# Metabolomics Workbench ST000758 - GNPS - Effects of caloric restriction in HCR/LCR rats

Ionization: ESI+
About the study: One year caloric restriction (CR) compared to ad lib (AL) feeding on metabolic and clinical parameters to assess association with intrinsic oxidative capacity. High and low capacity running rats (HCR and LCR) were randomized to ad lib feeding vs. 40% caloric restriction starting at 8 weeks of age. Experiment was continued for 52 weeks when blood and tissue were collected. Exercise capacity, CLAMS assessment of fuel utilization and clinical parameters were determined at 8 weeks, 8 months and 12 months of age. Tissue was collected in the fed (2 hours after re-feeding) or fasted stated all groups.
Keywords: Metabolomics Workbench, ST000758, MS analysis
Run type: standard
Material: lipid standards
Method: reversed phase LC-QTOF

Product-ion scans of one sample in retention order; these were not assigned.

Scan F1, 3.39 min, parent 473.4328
Peak m/z | 88.079 | 88.114 | 195.041 | 301.145 | 345.055 | 350.961 | 353.158 | 413.218 | 413.243 | 413.268 | 473.429
I | 62 | 793 | 23 | 29 | 31 | 31 | 125 | 101 | 67 | 825 | 1000

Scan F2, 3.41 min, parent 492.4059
Peak m/z | 60.083 | 100.114 | 102.128 | 175.117 | 251.048 | 307.109 | 325.220 | 363.170 | 372.259 | 383.022 | 411.098 | 419.234 | 432.288 | 473.815 | 475.297 | 492.401
I | 34 | 25 | 1000 | 36 | 236 | 264 | 25 | 805 | 36 | 23 | 28 | 475 | 77 | 20 | 831 | 383

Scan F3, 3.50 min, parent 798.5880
Peak m/z | 113.134 | 149.023 | 167.033 | 261.148 | 279.159 | 391.283 | 408.310 | 798.585
I | 26 | 214 | 73 | 46 | 100 | 1000 | 37 | 111

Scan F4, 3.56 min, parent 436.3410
Peak m/z | 71.090 | 88.114 | 113.135 | 149.023 | 167.032 | 255.232 | 256.971 | 261.148 | 271.986 | 279.158 | 291.195 | 391.286 | 401.256 | 419.310 | 419.384 | 436.339
I | 60 | 22 | 38 | 736 | 132 | 38 | 48 | 29 | 39 | 235 | 38 | 885 | 83 | 155 | 73 | 1000

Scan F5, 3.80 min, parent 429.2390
Peak m/z | 59.062 | 88.111 | 102.129 | 165.087 | 221.082 | 231.019 | 246.909 | 254.006 | 264.906 | 281.020 | 295.193 | 300.955 | 309.058 | 317.146 | 325.022 | 327.218 | 369.003 | 369.191 | 383.322 | 387.080 | 387.202 | 429.238
I | 19 | 12 | 15 | 11 | 24 | 19 | 13 | 7 | 7 | 7 | 14 | 21 | 51 | 59 | 67 | 7 | 24 | 136 | 64 | 32 | 16 | 1000

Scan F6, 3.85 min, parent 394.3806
Peak m/z | 59.063 | 71.087 | 89.061 | 133.087 | 149.022 | 150.026 | 151.029 | 152.032 | 167.032 | 168.037 | 169.037 | 195.123 | 281.166 | 377.325 | 394.380
I | 1000 | 22 | 33 | 51 | 223 | 238 | 259 | 104 | 25 | 25 | 49 | 244 | 33 | 259 | 565

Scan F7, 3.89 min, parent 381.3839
Peak m/z | 88.116 | 112.924 | 154.933 | 170.884 | 172.945 | 190.960 | 195.125 | 196.131 | 200.973 | 214.953 | 214.990 | 216.937 | 218.987 | 232.998 | 258.941 | 258.975 | 258.997 | 260.925 | 260.956 | 260.985 | 261.040 | 261.072 | 276.992 | 278.924 | 278.960 | 279.017 | 280.093 | 319.036 | 319.313 | 320.980 | 321.077 | 339.967 | 364.178 | 364.246 | 364.299 | 381.384
I | 37 | 53 | 159 | 35 | 1000 | 124 | 44 | 33 | 73 | 254 | 295 | 130 | 135 | 190 | 86 | 70 | 32 | 54 | 390 | 32 | 54 | 43 | 144 | 44 | 61 | 33 | 33 | 36 | 36 | 170 | 119 | 37 | 51 | 51 | 260 | 663

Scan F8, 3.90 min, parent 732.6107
Peak m/z | 155.032 | 173.043 | 285.167 | 303.180 | 342.334 | 397.292 | 415.305 | 732.610
I | 24 | 56 | 152 | 22 | 57 | 1000 | 385 | 644

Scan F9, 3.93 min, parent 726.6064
Peak m/z | 71.089 | 113.132 | 149.024 | 167.038 | 261.151 | 279.162 | 335.130 | 336.124 | 336.138 | 336.237 | 391.284 | 726.605
I | 31 | 48 | 305 | 105 | 48 | 77 | 48 | 27 | 59 | 27 | 1000 | 33

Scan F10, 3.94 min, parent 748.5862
Peak m/z | 301.141 | 358.309 | 413.267 | 731.229 | 748.588
I | 23 | 131 | 1000 | 28 | 203

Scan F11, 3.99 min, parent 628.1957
Peak m/z | 73.048 | 207.031 | 223.064 | 225.044 | 241.075 | 266.999 | 268.977 | 281.051 | 285.010 | 297.082 | 299.063 | 341.018 | 355.071 | 359.029 | 371.102 | 389.111 | 429.089 | 445.120 | 593.159 | 611.165 | 628.196
I | 24 | 36 | 237 | 27 | 33 | 143 | 22 | 161 | 47 | 79 | 38 | 144 | 852 | 25 | 1000 | 26 | 142 | 281 | 79 | 50 | 616

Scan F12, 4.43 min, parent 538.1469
Peak m/z | 207.032 | 209.011 | 223.064 | 225.042 | 281.051 | 297.079 | 299.061 | 503.105 | 505.104 | 521.117 | 538.147
I | 310 | 52 | 1000 | 174 | 718 | 82 | 376 | 118 | 24 | 376 | 376

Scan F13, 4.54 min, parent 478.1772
Peak m/z | 88.078 | 88.113 | 207.031 | 221.083 | 225.046 | 267.002 | 281.049 | 297.076 | 297.091 | 299.078 | 338.345 | 355.068 | 371.098 | 371.120
I | 29 | 1000 | 74 | 35 | 21 | 35 | 256 | 25 | 45 | 33 | 52 | 189 | 231 | 44

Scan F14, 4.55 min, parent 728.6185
Peak m/z | 113.133 | 149.023 | 167.033 | 261.149 | 279.160 | 391.284
I | 35 | 384 | 113 | 45 | 112 | 1000

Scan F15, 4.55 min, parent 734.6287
Peak m/z | 155.029 | 173.044 | 285.169 | 327.075 | 396.292 | 396.397 | 397.293 | 397.386 | 397.402 | 415.303 | 734.629
I | 23 | 57 | 112 | 30 | 29 | 50 | 1000 | 39 | 24 | 284 | 597

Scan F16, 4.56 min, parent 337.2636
Peak m/z | 59.066 | 131.074 | 149.023 | 214.951 | 216.951 | 256.964 | 258.949 | 279.099 | 307.244 | 320.227 | 337.263
I | 71 | 53 | 112 | 269 | 271 | 110 | 74 | 307 | 161 | 82 | 1000

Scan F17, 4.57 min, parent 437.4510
Peak m/z | 55.060 | 59.065 | 83.089 | 88.114 | 98.975 | 100.113 | 149.032 | 150.023 | 256.964 | 274.972 | 276.164 | 280.152 | 316.982 | 317.002 | 373.256 | 375.279 | 376.289 | 377.010 | 377.290 | 393.290 | 394.302 | 395.302 | 395.325 | 437.445
I | 44 | 30 | 43 | 58 | 27 | 667 | 38 | 53 | 383 | 26 | 52 | 39 | 56 | 42 | 46 | 226 | 274 | 61 | 1000 | 47 | 117 | 374 | 168 | 246

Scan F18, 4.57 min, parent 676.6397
Peak m/z | 303.304 | 304.308 | 321.315 | 322.319 | 338.342 | 339.346
I | 58 | 55 | 100 | 120 | 990 | 1000

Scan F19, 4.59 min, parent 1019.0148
Peak m/z | 343.349 | 344.350 | 681.684 | 1019.013
I | 46 | 1000 | 804 | 154

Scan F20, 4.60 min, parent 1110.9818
Peak m/z | 376.288 | 436.311 | 454.322 | 773.644 | 1110.978
I | 21 | 798 | 27 | 1000 | 479

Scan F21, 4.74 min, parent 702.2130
Peak m/z | 149.045 | 207.030 | 223.064 | 225.042 | 266.998 | 268.976 | 281.052 | 285.011 | 297.080 | 299.062 | 315.095 | 341.018 | 355.070 | 359.029 | 371.101 | 429.088 | 445.121 | 503.105 | 519.133 | 667.179 | 685.193 | 702.213
I | 23 | 29 | 144 | 20 | 92 | 21 | 150 | 23 | 93 | 38 | 15 | 243 | 610 | 52 | 546 | 423 | 365 | 29 | 34 | 163 | 23 | 1000

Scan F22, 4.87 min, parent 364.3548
Peak m/z | 69.071 | 83.087 | 88.113 | 95.087 | 102.129 | 109.100 | 130.933 | 151.094 | 172.982 | 174.919 | 198.005 | 199.979 | 218.947 | 240.238 | 241.984 | 242.027 | 243.986 | 264.102 | 291.282 | 293.207 | 303.992 | 304.287 | 311.221 | 318.246 | 322.316 | 328.208 | 329.151 | 329.201 | 329.247 | 329.278 | 329.325 | 347.213 | 347.247 | 347.283 | 347.331 | 364.358
I | 43 | 60 | 205 | 93 | 55 | 51 | 106 | 44 | 43 | 47 | 46 | 69 | 57 | 68 | 102 | 64 | 119 | 62 | 42 | 220 | 38 | 86 | 221 | 39 | 39 | 40 | 40 | 40 | 366 | 40 | 89 | 61 | 117 | 41 | 412 | 1000

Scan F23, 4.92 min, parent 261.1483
Peak m/z | 56.966 | 81.071 | 93.074 | 98.976 | 99.927 | 99.980 | 112.924 | 116.990 | 118.003 | 140.002 | 140.981 | 141.007 | 141.036 | 141.046 | 147.848 | 158.996 | 159.017 | 159.036 | 159.998 | 160.031 | 177.005 | 177.042 | 178.014 | 178.045 | 183.075 | 200.936 | 200.970 | 201.016 | 201.064 | 220.057 | 226.186 | 244.194 | 261.152
I | 44 | 52 | 37 | 1000 | 29 | 312 | 31 | 94 | 21 | 346 | 23 | 65 | 86 | 23 | 23 | 290 | 36 | 49 | 252 | 138 | 51 | 120 | 150 | 54 | 52 | 55 | 27 | 46 | 137 | 57 | 44 | 45 | 31

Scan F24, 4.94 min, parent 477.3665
Peak m/z | 59.063 | 148.897 | 149.030 | 157.016 | 222.087 | 234.891 | 252.900 | 256.968 | 257.265 | 294.914 | 294.938 | 296.969 | 312.916 | 330.928 | 330.965 | 351.980 | 356.965 | 363.313 | 380.341 | 392.968 | 417.156 | 417.359 | 441.252 | 458.978 | 477.370
I | 275 | 20 | 20 | 31 | 37 | 38 | 40 | 40 | 40 | 125 | 57 | 43 | 74 | 15 | 30 | 16 | 47 | 48 | 16 | 49 | 59 | 34 | 70 | 125 | 1000

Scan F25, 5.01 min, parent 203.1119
Peak m/z | 82.998 | 101.008 | 101.952 | 111.005 | 119.018 | 119.023 | 125.018 | 143.024 | 143.053 | 161.052 | 173.103 | 186.119
I | 527 | 1000 | 37 | 38 | 239 | 279 | 163 | 436 | 324 | 231 | 96 | 149

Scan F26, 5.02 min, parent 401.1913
Peak m/z | 88.079 | 88.119 | 147.119 | 149.024 | 149.125 | 214.953 | 247.236 | 278.915 | 289.067 | 289.082 | 296.967 | 338.971 | 341.003 | 341.024 | 341.088 | 341.800 | 383.340 | 384.249 | 401.194
I | 5 | 41 | 20 | 20 | 27 | 16 | 9 | 18 | 127 | 28 | 29 | 20 | 20 | 20 | 31 | 31 | 86 | 32 | 1000

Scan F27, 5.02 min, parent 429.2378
Peak m/z | 165.097 | 239.098 | 369.210 | 383.332 | 387.200 | 429.242
I | 23 | 28 | 140 | 331 | 143 | 1000

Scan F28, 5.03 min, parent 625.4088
Peak m/z | 105.070 | 625.413
I | 90 | 1000

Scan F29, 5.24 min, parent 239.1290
Peak m/z | 57.032 | 57.074 | 59.052 | 59.060 | 72.048 | 77.040 | 79.054 | 88.111 | 89.059 | 98.974 | 100.967 | 105.033 | 109.099 | 116.983 | 117.089 | 121.100 | 123.080 | 133.089 | 149.072 | 161.016 | 163.074 | 170.922 | 180.979 | 212.934 | 221.128 | 221.149 | 222.093 | 222.146 | 222.162
I | 39 | 41 | 77 | 34 | 39 | 112 | 21 | 29 | 64 | 48 | 23 | 569 | 24 | 33 | 56 | 25 | 26 | 36 | 28 | 39 | 1000 | 20 | 21 | 23 | 46 | 46 | 34 | 34 | 60

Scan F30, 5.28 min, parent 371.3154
Peak m/z | 57.076 | 59.062 | 71.086 | 83.051 | 88.113 | 101.057 | 111.047 | 128.068 | 129.054 | 147.070 | 166.952 | 184.966 | 194.957 | 223.071 | 241.177 | 254.938 | 259.190 | 266.982 | 268.262 | 268.976 | 274.886 | 281.058 | 298.976 | 308.982 | 310.977 | 311.071 | 311.112 | 317.108 | 325.999 | 336.178 | 336.300 | 354.214 | 354.342 | 354.378 | 355.068 | 371.315
I | 29 | 476 | 38 | 47 | 127 | 84 | 78 | 44 | 366 | 117 | 142 | 118 | 158 | 38 | 100 | 31 | 114 | 74 | 296 | 866 | 32 | 43 | 45 | 34 | 68 | 45 | 34 | 34 | 81 | 35 | 35 | 267 | 152 | 243 | 67 | 1000

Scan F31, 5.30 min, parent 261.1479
Peak m/z | 56.967 | 71.953 | 82.996 | 97.994 | 98.976 | 99.980 | 101.004 | 116.986 | 140.003 | 140.960 | 141.005 | 141.039 | 158.013 | 158.999 | 159.034 | 159.970 | 160.000 | 160.036 | 180.171 | 200.060 | 201.010 | 201.026 | 201.049 | 201.062 | 201.094 | 218.038 | 219.055 | 220.095 | 226.174 | 243.151
I | 25 | 68 | 26 | 21 | 1000 | 350 | 21 | 83 | 184 | 29 | 260 | 112 | 26 | 342 | 336 | 40 | 133 | 120 | 38 | 129 | 70 | 124 | 30 | 201 | 112 | 31 | 41 | 73 | 74 | 96

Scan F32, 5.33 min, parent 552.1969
Peak m/z | 73.047 | 191.003 | 207.033 | 209.015 | 221.087 | 223.064 | 225.042 | 239.100 | 265.023 | 266.999 | 268.978 | 281.050 | 285.010 | 297.087 | 299.061 | 299.073 | 313.115 | 341.017 | 355.070 | 359.025 | 371.101 | 429.088 | 429.829 | 445.119 | 535.169 | 552.197
I | 50 | 31 | 398 | 69 | 154 | 1000 | 126 | 23 | 25 | 193 | 26 | 692 | 86 | 103 | 37 | 29 | 150 | 323 | 837 | 114 | 792 | 598 | 27 | 895 | 159 | 588

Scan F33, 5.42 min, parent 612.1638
Peak m/z | 207.031 | 223.064 | 225.046 | 265.007 | 266.995 | 281.051 | 297.080 | 299.060 | 355.069 | 357.068 | 371.101 | 373.079 | 373.087 | 417.037 | 445.916 | 463.840 | 489.068 | 491.980 | 547.140 | 577.104 | 595.130 | 612.165
I | 97 | 189 | 31 | 19 | 143 | 593 | 450 | 212 | 812 | 31 | 120 | 57 | 43 | 20 | 28 | 28 | 22 | 29 | 31 | 31 | 186 | 1000

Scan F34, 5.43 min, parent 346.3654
Peak m/z | 75.030 | 98.984 | 174.990 | 184.971 | 286.225 | 329.001 | 329.010 | 329.084 | 329.164 | 329.210 | 329.228 | 346.368
I | 19 | 44 | 37 | 30 | 47 | 39 | 98 | 103 | 30 | 30 | 30 | 1000

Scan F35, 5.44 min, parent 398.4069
Peak m/z | 59.063 | 88.110 | 102.131 | 149.020 | 149.029 | 155.032 | 173.042 | 174.046 | 207.969 | 286.170 | 338.965 | 340.360 | 381.336 | 398.403
I | 818 | 176 | 95 | 29 | 86 | 131 | 370 | 93 | 135 | 158 | 86 | 1000 | 46 | 421

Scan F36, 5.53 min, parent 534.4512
Peak m/z | 88.078 | 88.113 | 135.140 | 143.118 | 291.161 | 307.103 | 362.155 | 397.042 | 414.958 | 419.238 | 437.335 | 439.132 | 454.373 | 457.136 | 474.281 | 475.287 | 517.255 | 517.324 | 517.358 | 534.457
I | 28 | 1000 | 26 | 168 | 158 | 66 | 101 | 132 | 62 | 62 | 63 | 167 | 57 | 28 | 116 | 269 | 138 | 121 | 69 | 819

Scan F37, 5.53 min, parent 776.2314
Peak m/z | 149.044 | 207.035 | 221.085 | 223.063 | 225.045 | 267.000 | 268.977 | 281.050 | 285.009 | 297.083 | 299.063 | 341.018 | 355.070 | 359.027 | 371.102 | 389.112 | 415.041 | 429.088 | 445.120 | 503.107 | 519.140 | 725.166 | 741.196 | 776.233
I | 11 | 9 | 10 | 51 | 8 | 44 | 8 | 121 | 17 | 49 | 33 | 137 | 377 | 23 | 377 | 21 | 23 | 182 | 205 | 129 | 47 | 13 | 143 | 1000

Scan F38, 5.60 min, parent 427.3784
Peak m/z | 121.101 | 139.110 | 185.116 | 185.131 | 297.240 | 307.027 | 315.253 | 392.209 | 427.375
I | 32 | 391 | 633 | 118 | 149 | 202 | 358 | 114 | 1000

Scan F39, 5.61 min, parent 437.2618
Peak m/z | 59.061 | 88.118 | 149.026 | 214.954 | 232.965 | 256.964 | 274.973 | 316.975 | 317.030 | 392.280 | 395.067 | 419.408
I | 103 | 39 | 118 | 60 | 21 | 1000 | 225 | 24 | 24 | 41 | 27 | 28

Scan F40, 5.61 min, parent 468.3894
Peak m/z | 88.113 | 141.100 | 283.177 | 451.357 | 468.392
I | 28 | 232 | 456 | 128 | 1000
